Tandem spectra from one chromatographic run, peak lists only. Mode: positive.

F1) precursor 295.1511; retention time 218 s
{105.0351, 14}|{107.0492, 9}|{160.9913, 76}|{179.0019, 84}|{197.0122, 83}|{198.0150, 11}|{215.0234, 100}|{216.0248, 8}|{233.0380, 8}|{267.0559, 9}

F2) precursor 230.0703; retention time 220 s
{77.0392, 7}|{105.0340, 100}|{149.0599, 51}|{150.0631, 5}|{160.9916, 26}|{165.9942, 6}|{179.0018, 35}|{184.0039, 7}|{197.0126, 46}|{215.0233, 40}

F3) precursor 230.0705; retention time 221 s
{77.0391, 11}|{95.0493, 6}|{105.0338, 100}|{106.0372, 8}|{149.0593, 57}|{150.0631, 8}|{160.9913, 19}|{179.0013, 22}|{197.0124, 18}|{215.0222, 21}

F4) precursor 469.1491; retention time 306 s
{123.0440, 11}|{123.0802, 5}|{139.0107, 4}|{149.0618, 9}|{157.0187, 8}|{193.0819, 5}|{261.1069, 6}|{381.0996, 5}|{467.2519, 5}|{469.1482, 100}

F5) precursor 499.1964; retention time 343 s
{123.0803, 5}|{233.0789, 10}|{277.0706, 9}|{289.1065, 14}|{290.1099, 4}|{377.2340, 4}|{437.2552, 6}|{497.1790, 14}|{497.2751, 7}|{499.1950, 100}

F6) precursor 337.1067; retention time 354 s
{105.0346, 38}|{106.0370, 9}|{149.0607, 22}|{150.0638, 8}|{160.9917, 9}|{179.0033, 13}|{197.0134, 16}|{215.0243, 14}|{216.0272, 3}|{337.1059, 100}

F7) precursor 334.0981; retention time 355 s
{77.0397, 2}|{105.0345, 54}|{106.0380, 4}|{149.0606, 100}|{150.0640, 9}|{160.9920, 10}|{179.0025, 12}|{197.0132, 14}|{215.0239, 14}|{267.0552, 2}

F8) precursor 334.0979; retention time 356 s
{105.0343, 56}|{106.0379, 4}|{149.0605, 100}|{150.0637, 9}|{160.9917, 9}|{179.0027, 10}|{197.0135, 13}|{215.0238, 13}|{267.0553, 2}|{285.0662, 2}

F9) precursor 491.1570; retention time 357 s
{105.0345, 65}|{149.0607, 100}|{179.0028, 12}|{197.0135, 14}|{215.0243, 15}|{334.0981, 99}|{371.0826, 22}|{389.0937, 12}|{475.1096, 49}|{476.1128, 16}

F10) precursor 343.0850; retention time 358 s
{105.0347, 100}|{106.0364, 6}|{149.0605, 65}|{150.0632, 8}|{163.0761, 11}|{212.9872, 10}|{214.9852, 7}|{239.0020, 12}|{267.0171, 6}|{283.0278, 7}

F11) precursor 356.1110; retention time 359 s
{105.0349, 68}|{106.0382, 6}|{149.0610, 100}|{150.0644, 6}|{160.9920, 10}|{179.0016, 9}|{197.0129, 13}|{215.0240, 12}|{285.0668, 6}|{311.0818, 6}

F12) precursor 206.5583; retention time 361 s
{77.0400, 14}|{105.0348, 100}|{117.0027, 9}|{147.9840, 13}|{160.9923, 51}|{165.9937, 12}|{179.0029, 68}|{184.0058, 7}|{197.0128, 51}|{202.0153, 8}

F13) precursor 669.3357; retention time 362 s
{337.1072, 13}|{338.1086, 6}|{353.0803, 15}|{355.2180, 24}|{356.2212, 8}|{373.2292, 100}|{374.2327, 20}|{391.2401, 29}|{392.2447, 7}|{669.3349, 20}

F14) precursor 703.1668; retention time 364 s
{149.0606, 11}|{267.0550, 6}|{285.0674, 7}|{389.0486, 29}|{390.0528, 7}|{391.0458, 9}|{407.0594, 100}|{408.0616, 21}|{409.0573, 29}|{410.0596, 6}

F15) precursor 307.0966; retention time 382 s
{105.0350, 100}|{106.0376, 6}|{135.0825, 7}|{139.0079, 9}|{149.0599, 7}|{163.0764, 49}|{165.0928, 57}|{166.0961, 6}|{179.1090, 6}|{193.1247, 12}

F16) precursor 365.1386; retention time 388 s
{105.0347, 10}|{106.0370, 1}|{123.0804, 1}|{160.9932, 1}|{163.0771, 3}|{164.0793, 1}|{179.0032, 1}|{197.0148, 2}|{215.0262, 3}|{365.1385, 100}

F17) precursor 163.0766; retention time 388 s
{77.0398, 18}|{78.0418, 2}|{81.0359, 2}|{95.0502, 11}|{105.0346, 100}|{106.0378, 7}|{124.0871, 2}|{163.0730, 2}

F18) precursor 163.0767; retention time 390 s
{77.0396, 20}|{79.0557, 1}|{81.0347, 2}|{91.0547, 1}|{95.0502, 11}|{105.0347, 100}|{106.0383, 6}|{163.0777, 2}

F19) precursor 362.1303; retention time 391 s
{95.0509, 2}|{105.0346, 100}|{106.0381, 8}|{160.9916, 6}|{163.0766, 61}|{164.0803, 5}|{179.0030, 6}|{197.0134, 9}|{215.0252, 9}|{359.0811, 1}

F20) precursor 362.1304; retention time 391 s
{105.0346, 100}|{106.0380, 8}|{160.9909, 5}|{163.0764, 75}|{164.0804, 6}|{165.0860, 1}|{179.0045, 5}|{197.0141, 7}|{215.0237, 7}|{216.0277, 1}

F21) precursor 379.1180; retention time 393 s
{105.0344, 66}|{106.0381, 5}|{121.0622, 1}|{121.1025, 1}|{139.0082, 1}|{163.0767, 100}|{164.0802, 11}|{171.0368, 1}|{197.0189, 2}|{379.1176, 2}

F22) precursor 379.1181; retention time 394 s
{77.0398, 2}|{95.0502, 2}|{105.0345, 100}|{106.0377, 6}|{157.0197, 2}|{163.0766, 99}|{164.0801, 11}|{175.0277, 1}|{197.0122, 1}|{379.1143, 3}

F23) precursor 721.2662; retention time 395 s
{105.0343, 4}|{123.0426, 5}|{163.0758, 26}|{164.0800, 3}|{365.1383, 100}|{366.1421, 16}|{367.1434, 4}|{377.2702, 5}|{379.1166, 21}|{380.1210, 5}

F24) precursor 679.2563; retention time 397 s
{163.0773, 4}|{335.2203, 4}|{337.1060, 47}|{337.2066, 10}|{338.1105, 10}|{338.2100, 3}|{355.2198, 5}|{365.1387, 100}|{366.1428, 22}|{367.1472, 3}

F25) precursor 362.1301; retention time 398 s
{77.0398, 1}|{105.0347, 100}|{106.0381, 7}|{160.9920, 8}|{163.0766, 70}|{164.0795, 7}|{179.0029, 9}|{197.0136, 11}|{215.0244, 10}|{243.0997, 1}

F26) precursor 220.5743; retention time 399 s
{77.0406, 11}|{105.0346, 100}|{106.0392, 7}|{160.9915, 37}|{165.9950, 10}|{179.0036, 50}|{184.0057, 6}|{197.0136, 50}|{202.0175, 8}|{215.0241, 62}

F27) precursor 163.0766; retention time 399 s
{77.0400, 30}|{78.0429, 1}|{81.0348, 3}|{95.0504, 13}|{105.0349, 100}|{106.0382, 6}|{163.0765, 1}

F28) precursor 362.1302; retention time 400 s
{77.0396, 1}|{105.0348, 100}|{106.0380, 7}|{160.9924, 6}|{163.0765, 67}|{164.0797, 6}|{179.0030, 8}|{197.0136, 11}|{215.0243, 11}|{243.1010, 2}

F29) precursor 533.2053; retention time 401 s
{105.0347, 92}|{163.0767, 100}|{301.1110, 24}|{362.1302, 47}|{381.1038, 23}|{399.1148, 53}|{400.1175, 12}|{503.1415, 87}|{504.1450, 29}|{521.1510, 23}

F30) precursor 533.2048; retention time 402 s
{105.0347, 89}|{163.0767, 100}|{301.1112, 24}|{362.1301, 48}|{381.1041, 25}|{399.1150, 56}|{400.1178, 14}|{503.1418, 95}|{504.1448, 31}|{521.1522, 29}

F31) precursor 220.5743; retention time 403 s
{77.0399, 14}|{105.0347, 100}|{106.0372, 6}|{117.0011, 5}|{147.9853, 8}|{160.9918, 31}|{179.0029, 43}|{184.0039, 8}|{197.0132, 57}|{215.0238, 56}

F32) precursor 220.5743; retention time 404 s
{77.0399, 17}|{95.0494, 8}|{105.0344, 100}|{147.9857, 10}|{160.9925, 36}|{165.9944, 10}|{179.0027, 54}|{184.0051, 11}|{197.0143, 62}|{215.0247, 53}

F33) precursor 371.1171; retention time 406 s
{77.0397, 3}|{105.0345, 100}|{106.0378, 4}|{107.0851, 3}|{119.0858, 3}|{160.9902, 3}|{163.0769, 21}|{164.0812, 4}|{215.0241, 5}|{283.2642, 3}

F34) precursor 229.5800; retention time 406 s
{77.0401, 13}|{95.0500, 10}|{105.0348, 100}|{160.9916, 65}|{165.9950, 20}|{179.0028, 83}|{184.0062, 18}|{197.0131, 91}|{202.0153, 9}|{215.0240, 98}

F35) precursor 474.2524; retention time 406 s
{86.0982, 77}|{105.0351, 29}|{109.1033, 17}|{132.1026, 100}|{160.9925, 9}|{163.0767, 78}|{197.0147, 9}|{399.1137, 11}|{471.3337, 34}|{472.3394, 17}

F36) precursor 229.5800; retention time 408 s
{105.0346, 100}|{123.0821, 5}|{139.0087, 5}|{160.9917, 53}|{165.9946, 15}|{179.0021, 60}|{184.0059, 10}|{197.0131, 87}|{202.0178, 9}|{215.0243, 90}

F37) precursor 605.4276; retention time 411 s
{261.1152, 1}|{365.1396, 10}|{366.1433, 2}|{602.8664, 1}|{603.3832, 1}|{603.4200, 1}|{605.4286, 100}

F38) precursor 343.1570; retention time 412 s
{77.0404, 1}|{95.0512, 1}|{105.0347, 100}|{106.0379, 8}|{163.0768, 69}|{164.0801, 6}|{341.2687, 12}

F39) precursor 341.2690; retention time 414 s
{77.0401, 1}|{105.0347, 100}|{106.0379, 4}|{163.0767, 64}|{164.0801, 3}|{341.2685, 56}

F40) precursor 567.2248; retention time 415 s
{163.0763, 1}|{233.0810, 4}|{347.1129, 21}|{348.1165, 3}|{387.1449, 1}|{445.1877, 12}|{446.1918, 4}|{447.1964, 1}|{564.4058, 2}|{567.2242, 100}

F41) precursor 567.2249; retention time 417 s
{163.0782, 1}|{233.0807, 5}|{347.1135, 26}|{348.1168, 5}|{349.1200, 1}|{445.1871, 16}|{446.1908, 5}|{447.1937, 1}|{564.4136, 1}|{567.2250, 100}

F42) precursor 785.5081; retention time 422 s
{123.0430, 1}|{133.0876, 1}|{233.1935, 1}|{782.5458, 1}|{783.4206, 1}|{785.5090, 100}

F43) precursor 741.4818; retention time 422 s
{123.0437, 1}|{133.0881, 1}|{737.5112, 1}|{738.5122, 2}|{741.4815, 100}

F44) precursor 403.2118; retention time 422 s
{105.0351, 12}|{121.0654, 2}|{163.0771, 16}|{233.0719, 2}|{251.0825, 2}|{277.0971, 2}|{372.2191, 3}|{400.3170, 2}|{401.2401, 13}|{403.2123, 100}

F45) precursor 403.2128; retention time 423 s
{105.0347, 31}|{163.0765, 32}|{164.0802, 3}|{233.0727, 4}|{251.0849, 3}|{277.0987, 4}|{372.2214, 3}|{400.3148, 3}|{401.2399, 12}|{403.2122, 100}

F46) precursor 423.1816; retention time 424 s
{93.0716, 1}|{105.0353, 2}|{133.0890, 1}|{137.0581, 1}|{163.0780, 2}|{179.1055, 1}|{301.1439, 38}|{302.1458, 6}|{371.2158, 2}|{423.1809, 100}

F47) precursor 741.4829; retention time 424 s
{133.0867, 2}|{423.1823, 1}|{738.5096, 2}|{741.4823, 100}

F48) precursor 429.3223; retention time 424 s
{89.0602, 1}|{102.0697, 1}|{105.0351, 1}|{121.1038, 1}|{123.0438, 1}|{133.0868, 1}|{139.1135, 1}|{233.0738, 1}|{277.0995, 1}|{429.3221, 100}

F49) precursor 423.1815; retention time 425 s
{89.0614, 3}|{105.0351, 3}|{123.0810, 2}|{133.0882, 3}|{243.0993, 2}|{301.1432, 40}|{302.1458, 10}|{353.2049, 3}|{371.2108, 2}|{423.1812, 100}

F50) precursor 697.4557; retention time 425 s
{89.0616, 1}|{133.0871, 1}|{177.1118, 1}|{359.1880, 1}|{365.1408, 1}|{694.4854, 2}|{695.4782, 1}|{697.4557, 100}

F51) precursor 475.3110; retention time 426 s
{89.0606, 5}|{133.0876, 5}|{177.1147, 3}|{207.0568, 2}|{233.0696, 2}|{251.0822, 3}|{472.2977, 15}|{472.8017, 16}|{473.3487, 100}|{475.3097, 62}

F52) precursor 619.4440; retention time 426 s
{331.9575, 3}|{393.9740, 5}|{413.9806, 3}|{415.9754, 3}|{455.9918, 4}|{475.9966, 4}|{477.9935, 9}|{540.0103, 21}|{558.0229, 7}|{619.4446, 100}

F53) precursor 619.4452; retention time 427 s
{393.9735, 3}|{413.9805, 2}|{415.9772, 2}|{455.9920, 3}|{475.9982, 3}|{477.9919, 5}|{540.0104, 16}|{541.0146, 2}|{558.0197, 5}|{619.4447, 100}

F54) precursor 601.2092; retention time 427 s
{89.0616, 2}|{133.0875, 3}|{233.0801, 24}|{233.1898, 3}|{277.2176, 4}|{381.0979, 20}|{382.1004, 5}|{479.1718, 16}|{480.1718, 6}|{601.2091, 100}

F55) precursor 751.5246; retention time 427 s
{751.5245, 100}

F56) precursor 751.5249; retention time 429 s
{751.5247, 100}

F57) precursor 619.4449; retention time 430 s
{331.9576, 1}|{393.9734, 1}|{413.9807, 1}|{415.9769, 1}|{455.9911, 1}|{475.9980, 1}|{477.9945, 2}|{540.0109, 7}|{558.0207, 2}|{619.4453, 100}

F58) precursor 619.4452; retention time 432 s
{331.9556, 1}|{393.9738, 1}|{413.9793, 1}|{415.9772, 1}|{455.9919, 1}|{475.9979, 1}|{477.9945, 2}|{540.0104, 6}|{558.0223, 2}|{619.4446, 100}

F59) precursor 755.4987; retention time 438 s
{355.2847, 1}|{751.5237, 3}|{752.5288, 10}|{753.5314, 3}|{755.4982, 100}

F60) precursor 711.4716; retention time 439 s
{355.2862, 1}|{707.4974, 2}|{708.5017, 12}|{709.5062, 4}|{711.4721, 100}

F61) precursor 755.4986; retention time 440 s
{89.0617, 1}|{123.0412, 1}|{133.0891, 1}|{355.2842, 1}|{365.1350, 1}|{751.5259, 4}|{752.5297, 17}|{753.4519, 2}|{753.5327, 5}|{755.4991, 100}

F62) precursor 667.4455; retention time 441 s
{355.2855, 1}|{663.4708, 2}|{664.4755, 16}|{665.4775, 5}|{667.4454, 100}

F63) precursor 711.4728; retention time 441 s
{355.2844, 1}|{365.1400, 1}|{528.3343, 1}|{707.4968, 2}|{708.5024, 13}|{709.5070, 4}|{711.4716, 100}

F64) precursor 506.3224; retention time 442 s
{121.0659, 9}|{233.1927, 5}|{363.1818, 5}|{407.2081, 5}|{451.2353, 7}|{495.2589, 5}|{503.3109, 12}|{503.8112, 12}|{504.3171, 5}|{506.3186, 100}

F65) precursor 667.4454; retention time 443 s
{355.2840, 1}|{365.1366, 1}|{663.4701, 1}|{664.4737, 11}|{665.3927, 1}|{665.4773, 3}|{667.4448, 100}

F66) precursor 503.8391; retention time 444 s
{121.0672, 6}|{363.1812, 5}|{397.1765, 6}|{407.2082, 8}|{415.1876, 14}|{433.1961, 13}|{451.2362, 9}|{474.2891, 6}|{495.2618, 6}|{501.3796, 100}

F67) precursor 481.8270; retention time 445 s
{89.0603, 67}|{121.0662, 67}|{133.0878, 67}|{165.0932, 34}|{177.1136, 27}|{233.1914, 60}|{363.1788, 32}|{407.2061, 100}|{451.2342, 76}|{452.2722, 31}

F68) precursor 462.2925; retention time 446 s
{121.0662, 17}|{415.1869, 18}|{430.2623, 10}|{433.1987, 14}|{451.2299, 8}|{459.2823, 39}|{459.3595, 14}|{459.7849, 25}|{460.2913, 12}|{462.2903, 100}

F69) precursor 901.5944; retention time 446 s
{233.1939, 1}|{277.2194, 1}|{278.2225, 1}|{897.6296, 1}|{898.6367, 1}|{901.5944, 100}

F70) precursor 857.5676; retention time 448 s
{233.1921, 1}|{277.2176, 1}|{853.5972, 1}|{854.6000, 1}|{857.5682, 100}

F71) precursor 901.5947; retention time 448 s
{233.1926, 1}|{277.2180, 1}|{278.2231, 1}|{897.6218, 2}|{898.6277, 1}|{899.6245, 1}|{901.5942, 100}

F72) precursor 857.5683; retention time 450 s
{277.2186, 1}|{853.6000, 1}|{854.6002, 1}|{857.5687, 100}

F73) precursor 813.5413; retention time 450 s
{277.2183, 1}|{809.5709, 1}|{810.5740, 2}|{811.5729, 1}|{813.5418, 100}

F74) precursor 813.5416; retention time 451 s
{810.5724, 1}|{813.5415, 100}

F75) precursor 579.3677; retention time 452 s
{233.1907, 4}|{407.2082, 6}|{451.2335, 4}|{495.2587, 3}|{576.3598, 7}|{576.4221, 4}|{576.8622, 4}|{577.3658, 3}|{577.4211, 2}|{579.3666, 100}

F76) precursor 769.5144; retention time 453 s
{766.5452, 1}|{769.5148, 100}

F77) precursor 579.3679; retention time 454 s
{363.1820, 5}|{397.3502, 24}|{398.3542, 7}|{407.2081, 7}|{451.2357, 5}|{576.3517, 6}|{576.4216, 50}|{577.3741, 18}|{577.4224, 12}|{579.3695, 100}

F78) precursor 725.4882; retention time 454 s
{722.5165, 2}|{723.5204, 1}|{725.4883, 100}

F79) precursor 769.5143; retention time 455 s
{277.2174, 1}|{766.5500, 2}|{769.5154, 100}

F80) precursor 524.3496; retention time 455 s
{121.0664, 30}|{133.0872, 27}|{233.1919, 54}|{277.2187, 26}|{363.1817, 45}|{407.2084, 84}|{408.2135, 26}|{451.2341, 100}|{452.2394, 25}|{495.2612, 43}

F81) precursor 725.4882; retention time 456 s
{722.5164, 1}|{725.4885, 100}

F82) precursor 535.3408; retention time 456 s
{121.0664, 3}|{407.2110, 5}|{451.2329, 6}|{495.2612, 3}|{532.3309, 6}|{532.3952, 39}|{532.8329, 5}|{533.3529, 5}|{533.3994, 12}|{535.3400, 100}

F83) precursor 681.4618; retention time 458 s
{337.1096, 1}|{365.1392, 3}|{366.1424, 1}|{678.4899, 2}|{679.3707, 1}|{681.4616, 100}

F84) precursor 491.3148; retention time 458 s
{121.0663, 13}|{363.1822, 5}|{407.2083, 6}|{451.2330, 7}|{488.3030, 13}|{488.3692, 31}|{488.8056, 9}|{489.3127, 4}|{489.3704, 9}|{491.3133, 100}

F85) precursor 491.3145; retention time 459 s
{121.0666, 7}|{233.1917, 5}|{407.2088, 6}|{451.2362, 5}|{488.3047, 14}|{488.3690, 22}|{488.8066, 11}|{489.3094, 5}|{489.3728, 6}|{491.3133, 100}

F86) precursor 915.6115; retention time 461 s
{233.1927, 1}|{277.2197, 1}|{278.2235, 1}|{915.6109, 100}

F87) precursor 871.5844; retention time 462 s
{233.1909, 1}|{277.2162, 1}|{278.2223, 1}|{871.5849, 100}

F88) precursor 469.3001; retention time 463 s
{109.1023, 13}|{121.0658, 19}|{155.0705, 8}|{193.0858, 9}|{209.0807, 18}|{267.1213, 10}|{466.2906, 38}|{466.7935, 38}|{467.2967, 12}|{469.3004, 100}

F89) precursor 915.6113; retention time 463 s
{123.0427, 1}|{209.0794, 1}|{233.1906, 1}|{234.1952, 1}|{277.2212, 2}|{278.2219, 1}|{911.6516, 1}|{912.6744, 1}|{913.6235, 1}|{915.6116, 100}

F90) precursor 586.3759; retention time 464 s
{121.0662, 4}|{233.1922, 5}|{277.2185, 2}|{363.1806, 2}|{407.2075, 4}|{451.2330, 4}|{495.2629, 5}|{583.3666, 6}|{583.8655, 4}|{586.3744, 100}

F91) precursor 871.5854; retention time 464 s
{233.1936, 1}|{277.2184, 1}|{278.2211, 1}|{871.5836, 100}

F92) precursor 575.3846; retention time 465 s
{123.0426, 16}|{233.1916, 40}|{277.2182, 40}|{363.1833, 46}|{407.2088, 66}|{408.2137, 26}|{451.2333, 100}|{452.2388, 29}|{495.2608, 47}|{573.4052, 20}

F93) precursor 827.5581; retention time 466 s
{277.2180, 1}|{278.2221, 1}|{827.5575, 100}

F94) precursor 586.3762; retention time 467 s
{121.0671, 4}|{123.0424, 4}|{209.0801, 3}|{233.1924, 8}|{237.1120, 3}|{407.2114, 7}|{451.2358, 7}|{495.2570, 4}|{583.3668, 8}|{586.3744, 100}

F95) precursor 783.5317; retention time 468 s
{277.2189, 1}|{278.2249, 1}|{781.4780, 1}|{783.5317, 100}

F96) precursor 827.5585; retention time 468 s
{123.0415, 1}|{133.0890, 1}|{137.0600, 1}|{181.0851, 1}|{197.0811, 1}|{233.1920, 1}|{267.1249, 1}|{277.2189, 1}|{825.5443, 1}|{827.5572, 100}

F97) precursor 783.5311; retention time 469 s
{123.0435, 1}|{277.2192, 1}|{781.4711, 1}|{783.5314, 100}

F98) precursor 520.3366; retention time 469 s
{121.0667, 10}|{165.0938, 4}|{233.1923, 4}|{363.1822, 3}|{407.2085, 7}|{451.2351, 5}|{495.2605, 5}|{517.3267, 7}|{517.8274, 4}|{520.3345, 100}

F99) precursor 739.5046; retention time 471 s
{123.0431, 1}|{736.5244, 1}|{739.5054, 100}

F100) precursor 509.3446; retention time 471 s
{121.0661, 52}|{133.0892, 25}|{233.1937, 44}|{277.2196, 38}|{363.1818, 33}|{407.2097, 99}|{451.2360, 100}|{452.2397, 23}|{495.2650, 59}|{496.2643, 24}

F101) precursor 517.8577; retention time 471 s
{121.0661, 29}|{123.0438, 17}|{181.0824, 12}|{233.1925, 21}|{277.2184, 13}|{407.2074, 31}|{408.2162, 12}|{451.2376, 32}|{495.2613, 12}|{515.3965, 100}

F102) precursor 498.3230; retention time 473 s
{121.0664, 10}|{123.0429, 5}|{233.1942, 3}|{407.2088, 6}|{451.2354, 6}|{495.2619, 5}|{495.3147, 8}|{495.8141, 8}|{496.3159, 4}|{498.3230, 100}

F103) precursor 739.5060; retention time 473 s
{123.0445, 1}|{181.0838, 1}|{207.1028, 1}|{209.0798, 1}|{211.0947, 1}|{267.1219, 1}|{365.1424, 1}|{397.1942, 1}|{736.5322, 1}|{739.5062, 100}

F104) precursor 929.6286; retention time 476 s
{123.0438, 1}|{133.0865, 1}|{277.2202, 1}|{278.2235, 1}|{926.6788, 1}|{929.6282, 100}

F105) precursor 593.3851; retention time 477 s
{121.0656, 5}|{233.1927, 4}|{407.2105, 5}|{411.3669, 31}|{412.3700, 8}|{451.2370, 5}|{495.2614, 4}|{590.4398, 11}|{591.4492, 4}|{593.3830, 100}

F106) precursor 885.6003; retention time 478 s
{175.0991, 1}|{195.1016, 1}|{233.1926, 1}|{277.2202, 1}|{885.6017, 100}

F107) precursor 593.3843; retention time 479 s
{233.1933, 5}|{407.2094, 6}|{411.3679, 35}|{412.3700, 11}|{451.2334, 7}|{495.2601, 4}|{590.3735, 4}|{590.4429, 6}|{591.3854, 4}|{593.3839, 100}

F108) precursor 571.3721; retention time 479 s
{121.0660, 7}|{137.0585, 3}|{233.1937, 3}|{363.1847, 3}|{407.2089, 6}|{451.2366, 5}|{495.2649, 3}|{568.3621, 4}|{568.8647, 3}|{571.3698, 100}

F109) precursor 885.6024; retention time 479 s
{123.0417, 1}|{123.0840, 1}|{195.1028, 1}|{209.0836, 1}|{277.2193, 1}|{885.6016, 100}

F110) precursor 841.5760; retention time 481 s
{123.0426, 1}|{233.1949, 1}|{277.2198, 1}|{841.5749, 100}

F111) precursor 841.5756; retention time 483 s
{123.0825, 1}|{137.0609, 1}|{181.0857, 1}|{209.0810, 1}|{237.1124, 1}|{367.1784, 1}|{425.2881, 1}|{839.4807, 1}|{839.5491, 1}|{841.5747, 100}

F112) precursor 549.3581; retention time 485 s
{121.0669, 4}|{123.0421, 5}|{209.0792, 5}|{233.1934, 5}|{407.2114, 8}|{451.2320, 5}|{495.2592, 5}|{546.3515, 5}|{546.4119, 6}|{549.3577, 100}

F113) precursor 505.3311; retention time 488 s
{121.0656, 7}|{123.0440, 9}|{137.0590, 4}|{209.0819, 4}|{263.1333, 4}|{407.2110, 6}|{451.2371, 11}|{502.3208, 7}|{503.3761, 6}|{505.3298, 100}

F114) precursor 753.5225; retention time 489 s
{121.0626, 2}|{123.0440, 4}|{137.0585, 2}|{181.0850, 3}|{209.0835, 2}|{223.0931, 2}|{237.1105, 2}|{253.1092, 2}|{365.1333, 2}|{753.5215, 100}

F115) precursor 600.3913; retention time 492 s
{121.0682, 3}|{123.0436, 7}|{137.0580, 3}|{181.0847, 4}|{209.0825, 3}|{267.1279, 4}|{363.1836, 4}|{407.2094, 8}|{451.2329, 5}|{600.3911, 100}

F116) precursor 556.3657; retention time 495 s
{121.0639, 6}|{123.0429, 7}|{165.0926, 5}|{181.0858, 4}|{233.1932, 5}|{237.1126, 4}|{407.2076, 5}|{451.2355, 4}|{495.2624, 6}|{556.3634, 100}

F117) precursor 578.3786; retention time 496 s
{121.0642, 7}|{123.0422, 8}|{137.0596, 7}|{139.0743, 8}|{181.0882, 7}|{209.0818, 10}|{337.1090, 6}|{575.4139, 10}|{576.3986, 6}|{578.3782, 100}

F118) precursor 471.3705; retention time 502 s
{123.0437, 10}|{137.0592, 11}|{179.0700, 10}|{183.0639, 8}|{209.0823, 13}|{251.1268, 9}|{255.1244, 8}|{267.1217, 9}|{307.1114, 20}|{471.3696, 100}

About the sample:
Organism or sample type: Homo sapiens
Instrument: maXis
Study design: Preterm infants born to mothers with or without a history of asthma were followed in the NICU. Stool (FS) and breast milk feed (BMS) samples were profiled by untargeted LC-MS/MS to compare metabolomes between maternal asthma and control groups over the first weeks of life.
Sample: clinical group: preterm infant; material: infant stool; method: C18 RP-UHPLC, positive mode, Bruker maXis
Study: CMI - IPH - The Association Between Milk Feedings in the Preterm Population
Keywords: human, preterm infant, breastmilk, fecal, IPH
